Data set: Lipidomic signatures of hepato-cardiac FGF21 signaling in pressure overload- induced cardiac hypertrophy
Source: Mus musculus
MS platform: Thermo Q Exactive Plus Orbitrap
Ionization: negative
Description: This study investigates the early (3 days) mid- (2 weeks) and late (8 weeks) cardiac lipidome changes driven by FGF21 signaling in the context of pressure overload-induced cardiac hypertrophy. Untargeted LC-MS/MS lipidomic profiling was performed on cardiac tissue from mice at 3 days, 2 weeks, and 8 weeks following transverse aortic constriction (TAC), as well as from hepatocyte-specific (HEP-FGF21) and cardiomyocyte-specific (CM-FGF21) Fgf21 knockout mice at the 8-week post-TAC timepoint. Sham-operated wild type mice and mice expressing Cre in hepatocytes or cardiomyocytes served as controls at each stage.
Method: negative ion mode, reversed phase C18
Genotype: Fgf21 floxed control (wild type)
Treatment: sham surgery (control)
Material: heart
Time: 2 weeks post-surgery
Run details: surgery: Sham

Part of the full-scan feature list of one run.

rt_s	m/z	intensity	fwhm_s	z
725	772.587	9.5e4	22	-
725	449.024	7.7e4	20	-
725	215.013	7.1e4	98	-
725	245.004	8.7e4	51	-
726	212.997	9.6e4	4	-
726	547.058	6.7e4	64	-
726	251.011	6.2e4	6	-
727	836.620	7.7e4	24	-
727	894.625	9.8e4	15	-
728	769.616	8.0e4	12	-
728	401.042	7.2e4	116	-
728	978.575	7.1e4	16	1
728	559.022	6.6e4	77	-
729	981.539	2.7e5	32	1
729	415.022	1.1e5	193	-
729	870.625	6.8e4	14	-
729	849.599	6.5e4	24	-
730	946.586	1.5e5	25	1
730	505.012	7.6e4	170	-
730	623.035	6.1e4	19	-
730	247.020	6.1e4	38	-
730	900.596	1.3e5	24	1
730	222.884	8.4e4	12	-
730	822.581	7.5e4	32	-
731	183.007	6.6e4	148	-
732	286.996	6.1e4	77	-
732	273.017	1.3e5	233	-
733	230.988	8.9e4	16	-
734	283.001	1.2e5	169	-
734	262.995	1.0e5	206	-
734	481.030	7.5e4	120	-
735	678.530	1.2e5	10	1
735	212.997	9.8e4	10	-
735	371.015	9.8e4	115	-
736	332.999	7.9e4	158	-
736	627.533	1.6e5	12	-
736	726.527	7.7e4	7	-
736	535.022	6.2e4	114	-
737	265.011	9.4e4	175	-
737	427.022	7.9e4	165	-
738	943.501	6.9e4	14	-
738	467.034	7.3e4	73	-
739	628.536	8.6e4	10	-
740	796.579	2.1e5	12	1
740	194.988	1.1e5	115	-
740	844.587	9.3e4	14	-
740	174.998	6.8e4	92	-
741	314.861	9.9e4	56	-
741	327.008	6.1e4	28	-
743	768.557	1.3e5	13	1
743	296.997	6.1e4	40	-
743	334.824	6.1e4	44	-
744	212.997	9.3e4	5	-
744	967.502	9.1e4	11	1
744	445.032	6.9e4	59	-
744	1233.736	6.1e4	41	1
745	301.956	1.4e5	35	-
745	216.992	7.8e4	192	-
745	344.998	6.1e4	65	-
746	245.004	8.0e4	10	-
746	597.019	6.3e4	149	-
747	218.988	1.5e5	188	-
747	331.830	6.7e4	50	-
747	212.997	8.9e4	3	-
748	324.795	7.0e4	38	-
748	234.983	6.3e4	96	-
749	230.988	7.6e4	5	-
752	332.827	1.9e5	45	-
752	230.988	7.3e4	3	-
754	245.004	7.1e4	5	-
754	230.988	6.5e4	4	-
754	287.904	2.0e5	40	-
754	210.916	6.3e4	51	-
756	358.848	1.1e5	39	-
757	229.861	1.3e5	36	-
757	909.644	1.0e5	15	-
758	245.004	7.0e4	6	-
759	212.997	9.4e4	16	-
759	456.833	7.3e4	40	-
759	802.578	2.2e5	14	1
759	730.568	8.8e4	15	-
760	908.641	1.7e5	19	-
761	322.798	9.6e4	41	-
761	283.782	8.5e4	37	-
762	401.881	2.6e5	38	1
762	359.846	1.5e5	44	-
762	183.855	8.5e4	26	-
762	288.904	7.2e4	32	-
763	220.887	2.0e5	3	-
763	200.851	1.1e5	38	-
763	446.805	6.8e4	34	-
764	216.846	8.8e4	43	-
764	219.832	1.5e5	41	-
764	245.004	6.7e4	4	-
765	230.988	8.8e4	14	-
766	212.997	8.9e4	8	-
768	245.004	6.6e4	4	-
769	778.566	9.0e4	16	-
770	217.878	8.7e4	37	-
770	914.605	8.3e4	10	-
770	340.941	7.4e4	36	-
771	243.899	1.1e5	35	-
771	260.899	7.3e4	40	-
771	199.864	6.3e4	33	-
771	202.856	2.4e5	39	-
771	800.627	1.7e5	10	-
771	277.875	9.7e4	41	-
771	230.988	7.6e4	6	-
772	256.907	1.4e5	40	-
773	751.538	2.8e5	13	1
773	653.549	1.6e5	13	1
773	190.858	7.5e4	37	-
773	243.953	1.2e5	45	-
773	801.631	7.5e4	12	-
774	212.997	7.2e4	4	-
774	183.916	6.5e4	40	-
775	349.817	1.3e5	36	-
775	244.897	1.0e5	29	-
775	230.988	8.9e4	10	-
775	227.907	8.4e4	40	-
777	563.034	6.5e4	165	-
778	247.000	1.2e5	233	-
778	245.004	9.0e4	10	-
778	161.912	8.7e4	42	-
778	477.018	7.4e4	146	-
778	274.996	6.8e4	157	-
778	812.583	1.1e5	8	-
779	188.997	1.4e5	173	-
780	885.642	1.7e5	12	-
780	300.992	1.1e5	79	-
780	483.009	9.8e4	59	-
780	353.005	9.1e4	197	-
780	714.546	8.0e4	12	2
780	613.031	6.4e4	22	-
781	844.481	1.8e5	8	1
781	892.488	1.5e5	7	-
781	601.031	7.3e4	109	-
781	193.086	7.1e4	50	-
781	813.586	6.2e4	5	-
781	812.544	9.5e4	8	-
781	782.572	8.9e4	8	1
781	252.991	6.9e4	151	-
781	397.011	6.7e4	173	-
782	890.630	6.4e4	9	-
783	698.550	1.8e5	8	1
783	323.014	1.4e5	166	-
783	760.566	7.8e4	5	-
783	367.020	7.2e4	40	-
784	1381.859	2.0e5	4	1
784	419.033	1.0e5	157	-
784	297.017	7.2e4	44	-
784	467.014	6.8e4	291	-
784	208.984	6.2e4	144	-
784	190.993	7.7e4	207	-
785	409.031	6.1e4	35	-
786	1355.843	2.0e5	4	1
786	653.548	1.9e5	3	1
786	473.283	1.8e5	17	-
786	704.546	1.1e5	3	-
786	943.502	1.1e5	4	1
786	896.640	1.1e5	6	-
786	401.006	1.0e5	200	-
786	245.004	9.4e4	14	-
786	415.002	8.4e4	18	-
786	297.163	8.3e4	22	-
786	194.923	8.1e4	110	-
786	215.013	7.3e4	23	-
786	593.044	7.2e4	190	-
786	651.029	6.8e4	85	-
786	431.033	6.6e4	31	-
786	499.021	6.5e4	130	-
786	317.023	6.4e4	6	-
787	966.575	2.7e5	6	1
787	931.623	2.5e5	6	1
787	757.613	1.9e5	5	1
787	965.576	1.8e5	7	-
787	807.617	1.6e5	7	1
787	920.641	1.3e5	6	1
787	387.027	1.1e5	102	-
787	886.636	9.0e4	4	-
787	677.546	8.3e4	11	-
787	443.016	6.3e4	19	-
787	657.057	6.1e4	27	-
787	359.014	6.1e4	8	-
788	857.677	2.6e5	6	1
788	688.590	2.1e5	3	-
788	834.636	1.7e5	7	1
788	757.627	1.4e5	5	-
788	842.593	9.7e4	16	1
788	195.007	8.6e4	20	-
788	429.037	7.6e4	101	-
788	433.049	7.2e4	82	-
788	625.050	7.1e4	34	-
788	835.534	7.1e4	11	-
788	381.000	6.6e4	58	-
788	591.028	6.6e4	159	-
788	539.035	6.3e4	84	-
788	511.021	6.3e4	15	-
788	545.043	6.1e4	71	-
789	775.549	1.0e5	19	-
